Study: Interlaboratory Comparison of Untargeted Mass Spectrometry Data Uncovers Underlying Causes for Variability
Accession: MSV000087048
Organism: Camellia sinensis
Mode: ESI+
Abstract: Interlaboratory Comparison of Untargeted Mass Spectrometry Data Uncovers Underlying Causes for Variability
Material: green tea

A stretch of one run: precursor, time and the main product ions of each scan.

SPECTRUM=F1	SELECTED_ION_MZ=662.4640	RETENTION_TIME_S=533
#m/e  Rel. Int.
184.0740  9999
185.0764  607

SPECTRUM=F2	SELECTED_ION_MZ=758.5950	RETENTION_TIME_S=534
#m/e  Rel. Int.
184.0739  9999
185.0768  619

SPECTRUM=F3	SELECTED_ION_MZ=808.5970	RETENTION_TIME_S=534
#m/e  Rel. Int.
184.0737  9999
185.0778  564
650.4388  1865
651.4406  950
690.4706  1337
691.4702  409
754.5338  341
772.5323  694
772.5651  502
773.5480  645
790.5537  3199
791.5601  1468
792.5692  350
794.5308  1323

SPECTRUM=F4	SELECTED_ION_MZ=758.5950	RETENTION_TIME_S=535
#m/e  Rel. Int.
184.0740  9999
185.0769  714

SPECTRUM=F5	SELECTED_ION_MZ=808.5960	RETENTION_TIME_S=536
#m/e  Rel. Int.
184.0737  9999
185.0775  645
650.4392  2171
651.4380  1132
690.4711  711
691.4716  301
754.5504  320
772.5473  1141
773.5534  644
790.5547  2685
791.5594  1267
792.4919  320
792.5390  386
794.5358  1834

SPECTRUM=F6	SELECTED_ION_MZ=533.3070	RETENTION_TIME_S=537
#m/e  Rel. Int.
105.0710  1352
176.9942  4005
195.0022  9999
269.0411  1326
339.2894  4628
340.2921  1939
379.2795  925
441.2382  3709
442.2406  1029
459.2446  709
489.2268  734
515.2754  2708
515.3712  823
516.2800  845

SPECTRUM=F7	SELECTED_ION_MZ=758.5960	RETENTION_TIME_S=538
#m/e  Rel. Int.
184.0737  9999
185.0778  557

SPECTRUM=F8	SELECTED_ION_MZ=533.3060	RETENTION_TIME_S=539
#m/e  Rel. Int.
105.0708  534
176.9929  3125
195.0035  9999
269.0417  745
339.2881  4135
340.2930  578
379.2776  1371
441.2381  3359
442.2426  788
459.2437  1040
495.3425  788
515.2765  3234
515.3701  513
516.2919  545

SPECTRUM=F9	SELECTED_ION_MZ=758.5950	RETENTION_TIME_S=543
#m/e  Rel. Int.
184.0738  9999
185.0768  535

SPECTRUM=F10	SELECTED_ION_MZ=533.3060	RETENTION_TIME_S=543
#m/e  Rel. Int.
176.9932  3207
195.0023  9999
269.0422  720
339.2892  4035
340.2892  927
379.2825  1389
441.2346  3163
442.2389  582
459.2426  1125
515.2753  2634
516.2719  856

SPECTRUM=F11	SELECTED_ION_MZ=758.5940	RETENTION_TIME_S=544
#m/e  Rel. Int.
184.0738  9999
185.0770  665

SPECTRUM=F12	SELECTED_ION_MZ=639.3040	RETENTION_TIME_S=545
#m/e  Rel. Int.
133.0873  1080
497.3853  1010
555.2691  3266
556.2711  1059
565.2415  1775
566.2487  3935
567.2543  2248
579.2595  9999
580.2623  3675
581.2687  1648

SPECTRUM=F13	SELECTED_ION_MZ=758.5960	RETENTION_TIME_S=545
#m/e  Rel. Int.
184.0740  9999
185.0784  594

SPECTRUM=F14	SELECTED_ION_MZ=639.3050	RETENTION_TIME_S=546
#m/e  Rel. Int.
89.0585  1860
133.0865  3021
283.2626  1217
301.0784  1740
311.2969  1311
498.4021  2093
555.2657  9999
556.2723  1825
579.2625  2190
580.2682  2380
606.2534  1290
623.2318  1509
623.2712  1712
625.4488  1227

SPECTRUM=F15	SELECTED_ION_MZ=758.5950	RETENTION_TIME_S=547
#m/e  Rel. Int.
184.0744  9999
185.0771  618

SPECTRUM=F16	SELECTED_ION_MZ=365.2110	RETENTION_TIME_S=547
#m/e  Rel. Int.
108.0898  3365
171.1021  4570
203.0506  2515
235.0994  2834
238.2615  3365
240.2689  4711
252.1393  3318
284.2929  2711
285.1036  3916
324.3277  9999
326.9598  3728
327.0873  3401
331.3114  3476
334.0346  3011

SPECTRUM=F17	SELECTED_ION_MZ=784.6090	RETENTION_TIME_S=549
#m/e  Rel. Int.
184.0741  9999
185.0791  415
607.4332  335
770.5305  485

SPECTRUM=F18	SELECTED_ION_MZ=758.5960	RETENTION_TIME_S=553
#m/e  Rel. Int.
184.0740  9999
185.0765  668

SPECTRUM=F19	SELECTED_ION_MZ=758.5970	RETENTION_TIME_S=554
#m/e  Rel. Int.
184.0737  9999
185.0766  648

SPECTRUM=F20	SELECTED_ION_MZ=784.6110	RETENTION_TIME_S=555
#m/e  Rel. Int.
184.0739  9999
185.0779  609
768.5189  413

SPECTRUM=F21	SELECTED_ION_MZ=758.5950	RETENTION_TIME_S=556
#m/e  Rel. Int.
184.0739  9999
185.0765  705

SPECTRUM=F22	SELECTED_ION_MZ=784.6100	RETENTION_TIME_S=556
#m/e  Rel. Int.
184.0742  9999
185.0773  537
768.5068  274
769.5158  202

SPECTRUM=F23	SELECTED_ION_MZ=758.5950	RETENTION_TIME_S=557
#m/e  Rel. Int.
184.0738  9999
185.0762  606

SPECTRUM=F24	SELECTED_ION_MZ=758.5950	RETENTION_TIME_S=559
#m/e  Rel. Int.
184.0737  9999
185.0765  641

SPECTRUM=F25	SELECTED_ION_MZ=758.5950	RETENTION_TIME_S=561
#m/e  Rel. Int.
184.0742  9999
185.0773  646

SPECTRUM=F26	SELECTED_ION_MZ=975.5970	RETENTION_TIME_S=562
#m/e  Rel. Int.
974.5502  77
975.4553  81
975.5644  9999

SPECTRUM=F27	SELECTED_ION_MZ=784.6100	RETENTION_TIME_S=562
#m/e  Rel. Int.
184.0742  9999
185.0769  492
747.3692  220
768.5165  586
769.5189  221

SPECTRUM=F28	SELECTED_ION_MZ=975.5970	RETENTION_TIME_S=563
#m/e  Rel. Int.
974.5480  81
975.4585  62
975.5647  9999
975.6697  124

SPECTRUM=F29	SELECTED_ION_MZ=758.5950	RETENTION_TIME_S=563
#m/e  Rel. Int.
184.0742  9999
185.0775  662

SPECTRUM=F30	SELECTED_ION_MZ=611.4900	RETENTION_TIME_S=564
#m/e  Rel. Int.
161.1339  1418
241.1956  1717
259.2056  6218
261.2205  2219
333.2422  5947
334.2475  1651
335.2573  9999
336.2603  1932
337.2714  1813
519.4235  2086
520.4235  1165
537.4347  1137
593.4573  8092
594.4585  3470

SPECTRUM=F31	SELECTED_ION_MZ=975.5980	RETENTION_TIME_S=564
#m/e  Rel. Int.
974.5515  94
975.5653  9999
975.6672  150

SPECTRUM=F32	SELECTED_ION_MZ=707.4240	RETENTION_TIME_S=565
#m/e  Rel. Int.
707.3063  57
707.3976  9999
707.4812  368

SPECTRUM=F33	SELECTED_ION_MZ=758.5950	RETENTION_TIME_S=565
#m/e  Rel. Int.
184.0737  9999
185.0767  575

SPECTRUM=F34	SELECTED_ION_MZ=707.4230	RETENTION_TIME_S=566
#m/e  Rel. Int.
184.0753  9999

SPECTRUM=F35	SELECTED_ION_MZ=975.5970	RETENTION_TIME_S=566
#m/e  Rel. Int.
974.5517  185
975.5653  9999
975.6609  132

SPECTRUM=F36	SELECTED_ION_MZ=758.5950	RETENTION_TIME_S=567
#m/e  Rel. Int.
184.0739  9999
185.0771  500

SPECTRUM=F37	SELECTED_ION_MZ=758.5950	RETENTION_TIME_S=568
#m/e  Rel. Int.
184.0739  9999
185.0764  622

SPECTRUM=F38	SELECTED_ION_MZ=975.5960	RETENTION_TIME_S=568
#m/e  Rel. Int.
974.5493  279
975.5651  9999
975.6694  92

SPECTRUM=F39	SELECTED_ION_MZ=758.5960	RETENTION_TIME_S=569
#m/e  Rel. Int.
184.0745  9999
185.0765  591

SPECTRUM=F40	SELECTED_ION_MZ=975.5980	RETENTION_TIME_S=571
#m/e  Rel. Int.
182.1262  3562
385.1800  3420
465.3367  4857
589.4537  3778
673.4180  3202
679.4118  3420
735.3173  5866
776.5531  3420
806.5741  9999
821.4541  3095
891.5547  5422
893.5581  5615
960.6271  3425
973.5535  7013

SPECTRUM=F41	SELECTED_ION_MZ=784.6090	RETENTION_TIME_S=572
#m/e  Rel. Int.
184.0738  9999
185.0782  555
747.3659  273

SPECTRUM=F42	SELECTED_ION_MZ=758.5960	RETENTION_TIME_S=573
#m/e  Rel. Int.
184.0737  9999
185.0768  609

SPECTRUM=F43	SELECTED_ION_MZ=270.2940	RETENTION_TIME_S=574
#m/e  Rel. Int.
57.0690  542
71.0856  1953
158.1545  9999
159.1576  1504

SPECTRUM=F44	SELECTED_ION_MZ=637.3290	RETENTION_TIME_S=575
#m/e  Rel. Int.
393.0874  206
525.1813  1217
526.1839  314
581.2428  9999
582.2461  3560
583.2490  595

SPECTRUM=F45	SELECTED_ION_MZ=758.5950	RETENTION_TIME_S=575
#m/e  Rel. Int.
184.0741  9999
185.0760  592

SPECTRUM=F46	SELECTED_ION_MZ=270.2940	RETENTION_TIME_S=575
#m/e  Rel. Int.
57.0707  311
71.0845  1034
152.1031  245
158.1548  9999
159.1573  627
183.1241  288
228.2329  426
230.1362  203
230.2428  201

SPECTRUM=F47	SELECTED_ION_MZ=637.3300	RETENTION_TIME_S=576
#m/e  Rel. Int.
385.1834  232
470.1580  301
525.1833  1031
526.1766  221
559.2322  1262
560.2366  271
581.2434  9999
582.2479  3284
583.2468  858
587.2206  259
619.2551  3832
620.2582  1400
621.2399  287

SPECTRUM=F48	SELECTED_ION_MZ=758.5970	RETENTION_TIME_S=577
#m/e  Rel. Int.
184.0740  9999
185.0760  613

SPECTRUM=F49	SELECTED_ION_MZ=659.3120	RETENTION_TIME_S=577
#m/e  Rel. Int.
89.0606  2662
133.0881  1905
184.0727  3037
185.0792  1615
551.3261  6361
575.2659  1812
577.2411  1690
607.3912  9999
617.4156  1452
619.3929  2819
619.4196  1902
620.4070  2004
621.4087  2986
641.5096  1515

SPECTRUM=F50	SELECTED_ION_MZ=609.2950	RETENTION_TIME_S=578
#m/e  Rel. Int.
531.2380  1681
532.2458  655
559.2344  882
560.2366  334
591.2601  9999
592.2628  4258
593.2676  994

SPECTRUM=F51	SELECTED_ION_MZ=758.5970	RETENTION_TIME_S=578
#m/e  Rel. Int.
184.0743  9999
185.0774  680

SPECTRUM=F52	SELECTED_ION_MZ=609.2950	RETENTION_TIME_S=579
#m/e  Rel. Int.
531.2387  1378
532.2418  603
559.2343  769
560.2379  327
591.2610  9999
592.2642  4044
593.2677  938

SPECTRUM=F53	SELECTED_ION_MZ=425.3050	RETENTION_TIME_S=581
#m/e  Rel. Int.
281.1358  907
301.1421  759
315.1195  892
343.1313  550
365.1950  4978
366.1954  1134
369.1527  410
385.1794  9999
386.1844  2047
387.1770  845

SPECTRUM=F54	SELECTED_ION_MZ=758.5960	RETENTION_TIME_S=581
#m/e  Rel. Int.
184.0741  9999
185.0775  691

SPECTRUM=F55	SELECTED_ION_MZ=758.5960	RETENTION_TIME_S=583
#m/e  Rel. Int.
184.0738  9999
185.0768  598

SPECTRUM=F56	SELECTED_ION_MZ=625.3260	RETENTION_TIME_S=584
#m/e  Rel. Int.
552.2727  6987
553.2742  2429
565.2785  9999
566.2845  3020

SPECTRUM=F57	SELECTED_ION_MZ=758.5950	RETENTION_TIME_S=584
#m/e  Rel. Int.
184.0742  9999
185.0766  612

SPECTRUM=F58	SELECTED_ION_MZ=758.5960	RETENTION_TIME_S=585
#m/e  Rel. Int.
184.0741  9999
185.0760  571

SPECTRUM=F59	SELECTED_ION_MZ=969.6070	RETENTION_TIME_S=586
#m/e  Rel. Int.
968.5577  148
969.4728  91
969.5743  9999
969.6682  245

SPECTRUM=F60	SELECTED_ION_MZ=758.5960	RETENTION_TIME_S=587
#m/e  Rel. Int.
184.0741  9999
185.0772  635

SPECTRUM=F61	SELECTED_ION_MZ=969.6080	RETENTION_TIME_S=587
#m/e  Rel. Int.
968.5631  171
968.6266  54
968.6635  50
969.5741  9999
969.6809  224

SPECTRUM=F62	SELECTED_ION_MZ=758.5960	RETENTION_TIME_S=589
#m/e  Rel. Int.
184.0741  9999
185.0771  652

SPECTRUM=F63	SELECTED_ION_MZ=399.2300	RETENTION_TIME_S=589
#m/e  Rel. Int.
57.0696  2292
156.1394  9999
185.0830  2968
199.0737  3619
243.0752  5003
283.2619  4250
296.2878  3542
300.1432  2334
357.1476  2802

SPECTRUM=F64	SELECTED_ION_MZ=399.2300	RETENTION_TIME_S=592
#m/e  Rel. Int.
57.0701  2754
100.0755  2583
101.0959  2229
156.1393  7548
185.0816  4954
199.0735  8885
243.0747  2304
283.2634  8343
296.2964  9999
299.1663  3061
311.2955  7089
357.1489  6144
358.1519  5805
382.4062  2370

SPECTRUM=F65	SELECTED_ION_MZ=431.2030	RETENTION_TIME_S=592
#m/e  Rel. Int.
57.0690  2162
71.0860  2102
85.1020  3047
149.0252  2512
156.1387  3905
210.0921  2887
243.0712  9999
244.0766  5039
311.2981  5195
321.1432  2919
355.2774  3099
367.2396  6152

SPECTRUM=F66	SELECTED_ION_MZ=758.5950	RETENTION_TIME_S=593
#m/e  Rel. Int.
184.0739  9999
185.0771  570

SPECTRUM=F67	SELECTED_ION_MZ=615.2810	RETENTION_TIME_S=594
#m/e  Rel. Int.
531.3256  288
539.2411  9999
540.2455  3708
541.2452  499

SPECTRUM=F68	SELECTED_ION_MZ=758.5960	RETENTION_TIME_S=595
#m/e  Rel. Int.
184.0738  9999
185.0772  665

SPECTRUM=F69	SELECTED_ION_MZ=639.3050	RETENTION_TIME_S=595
#m/e  Rel. Int.
547.2337  230
551.2643  987
552.2726  9999
553.2761  3577
554.2777  701
579.2601  1140
580.2634  511
607.2548  1865
608.2579  752

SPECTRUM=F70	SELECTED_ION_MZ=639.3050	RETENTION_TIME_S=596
#m/e  Rel. Int.
283.2656  661
311.2980  439
551.2637  794
552.2721  9999
553.2736  4499
554.2781  633
579.2560  1451
580.2619  576
592.2713  696
593.2744  1907
594.2742  1198
607.2517  2135
608.2404  279
608.2600  768

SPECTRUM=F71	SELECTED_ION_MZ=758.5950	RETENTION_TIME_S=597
#m/e  Rel. Int.
184.0740  9999
185.0771  594

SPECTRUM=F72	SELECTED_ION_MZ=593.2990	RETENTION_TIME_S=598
#m/e  Rel. Int.
533.2547  9999

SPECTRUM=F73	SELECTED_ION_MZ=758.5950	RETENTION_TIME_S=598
#m/e  Rel. Int.
184.0742  9999
185.0765  688

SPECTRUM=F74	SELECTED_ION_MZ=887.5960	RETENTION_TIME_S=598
#m/e  Rel. Int.
549.2463  1052
591.2591  2120
592.2651  814
608.2643  1402
609.2686  9999
610.2703  3891
611.2741  1019
806.5653  2301
853.4714  682

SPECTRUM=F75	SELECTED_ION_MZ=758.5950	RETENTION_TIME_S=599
#m/e  Rel. Int.
184.0740  9999
185.0769  598

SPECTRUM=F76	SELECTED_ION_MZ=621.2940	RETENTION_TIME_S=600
#m/e  Rel. Int.
89.0608  2187
561.2480  9999
562.2476  3295
589.2426  1241
593.2725  3736
594.2712  2048

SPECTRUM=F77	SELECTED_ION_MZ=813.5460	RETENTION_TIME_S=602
#m/e  Rel. Int.
184.0735  9999
281.0504  1051
355.0696  2504
519.2938  1291
535.2784  2359
796.5475  1145

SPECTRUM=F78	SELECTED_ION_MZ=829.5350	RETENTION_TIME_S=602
#m/e  Rel. Int.
184.0732  1209
355.0705  3181
702.4291  4380
703.4029  9999
704.4064  4086
705.4094  1404
741.4548  1251
742.4588  3527
743.4365  8623
744.4373  3587
783.4649  4539
784.4694  2115
811.4938  4295
812.5008  2869

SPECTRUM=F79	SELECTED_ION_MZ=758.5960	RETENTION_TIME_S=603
#m/e  Rel. Int.
184.0741  9999
185.0770  580

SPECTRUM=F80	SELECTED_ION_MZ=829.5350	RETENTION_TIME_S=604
#m/e  Rel. Int.
355.0686  2381
702.4253  1130
703.4028  5829
704.4055  2690
741.4543  1972
742.4600  5779
743.4422  8613
744.4399  3491
759.4604  1157
783.4642  9999
784.4674  4510
785.4677  1365
811.4962  4526
812.4993  2806

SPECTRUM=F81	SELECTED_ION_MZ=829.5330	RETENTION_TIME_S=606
#m/e  Rel. Int.
184.0735  974
281.0513  1285
355.0701  3575
356.0674  750
703.4019  4472
704.4061  1736
742.4596  1791
743.4431  1703
783.4644  9999
784.4666  5236
785.4653  1182
811.4949  3697
812.5033  2229
813.5057  794

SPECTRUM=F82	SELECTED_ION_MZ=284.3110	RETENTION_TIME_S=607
#m/e  Rel. Int.
88.0761  9640
102.0922  9999
240.2343  4634

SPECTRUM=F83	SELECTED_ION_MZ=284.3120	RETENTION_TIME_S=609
#m/e  Rel. Int.
88.0760  5823
102.0927  9441
144.1311  4734
240.2309  9999
268.9785  6861

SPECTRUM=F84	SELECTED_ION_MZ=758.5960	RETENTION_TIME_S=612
#m/e  Rel. Int.
184.0740  9999
185.0772  555

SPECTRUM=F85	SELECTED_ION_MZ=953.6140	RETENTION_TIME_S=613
#m/e  Rel. Int.
952.5660  125
953.4869  121
953.5814  9999
953.6774  762

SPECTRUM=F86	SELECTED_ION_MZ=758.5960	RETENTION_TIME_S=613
#m/e  Rel. Int.
184.0738  9999
185.0775  693

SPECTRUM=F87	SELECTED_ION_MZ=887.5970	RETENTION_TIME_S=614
#m/e  Rel. Int.
591.2585  2231
592.2601  1100
608.2645  1680
609.2702  9999
610.2754  4840
627.4706  911
733.3745  1405
773.4112  1886
806.5668  1179
853.4723  2358
854.4721  1058
869.4665  1009
871.4811  1928

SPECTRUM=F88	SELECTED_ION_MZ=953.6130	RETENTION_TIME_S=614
#m/e  Rel. Int.
952.5540  63
953.4921  73
953.5798  9999
953.6719  543

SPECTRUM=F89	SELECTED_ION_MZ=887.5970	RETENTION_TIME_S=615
#m/e  Rel. Int.
591.2587  1726
592.2632  845
608.2624  1842
609.2700  9999
610.2750  4056
611.2738  1503
627.4657  930
645.4750  876
733.3802  1472
773.4072  1262
806.5659  1090
853.4725  2493
854.4760  1045
871.4818  1667

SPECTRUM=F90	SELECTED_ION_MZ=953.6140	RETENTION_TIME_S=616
#m/e  Rel. Int.
952.5561  99
953.4842  103
953.5800  9999
953.6748  590

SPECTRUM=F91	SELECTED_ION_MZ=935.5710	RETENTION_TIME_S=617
#m/e  Rel. Int.
503.2457  9999
504.2475  4379
607.2595  2969
693.2924  7477
694.2715  1164
694.3033  1802
839.5691  8128
840.5591  1911
840.5987  1381
853.4615  2377
